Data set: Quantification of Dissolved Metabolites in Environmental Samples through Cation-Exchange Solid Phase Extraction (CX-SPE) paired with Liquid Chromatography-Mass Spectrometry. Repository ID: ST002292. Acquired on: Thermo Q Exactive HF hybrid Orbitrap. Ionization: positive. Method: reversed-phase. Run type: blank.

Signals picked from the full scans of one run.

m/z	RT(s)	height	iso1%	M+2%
191.107	413	2.3e5	14	-
133.084	413	1.9e5	-	-
301.179	413	1.6e5	-	-
302.186	413	1.0e5	-	-
211.596	413	8.7e4	-	-
295.173	413	8.1e4	-	-
298.157	414	3.0e5	33	-
230.085	414	1.0e5	-	-
196.059	414	8.7e4	-	-
219.138	414	1.8e5	-	-
300.196	415	1.7e5	-	-
230.154	415	1.2e5	-	-
342.207	415	8.1e4	-	-
188.564	415	3.9e5	-	-
190.123	415	8.8e4	-	-
105.034	416	8.1e4	-	-
163.076	416	4.7e5	10	-
110.522	416	3.9e5	-	-
261.110	416	3.6e5	16	-
181.123	416	3.4e5	10	-
259.133	416	1.8e5	20	-
284.186	416	1.4e5	-	-
234.186	416	9.3e4	-	-
221.163	416	1.5e5	-	-
200.178	416	1.0e5	-	-
263.165	416	8.0e4	-	-
234.113	417	9.3e4	-	-
205.086	417	4.5e5	11	-
227.128	417	1.3e5	-	-
250.144	417	8.0e4	-	-
187.045	417	7.9e4	-	-
188.564	417	4.2e5	-	-
226.180	417	1.1e5	-	-
138.128	417	8.9e4	-	-
195.158	418	1.4e5	-	-
362.170	418	6.7e4	-	-
175.076	418	2.7e5	-	-
249.149	418	7.5e4	-	-
246.170	418	1.1e5	-	-
165.091	419	9.1e4	-	-
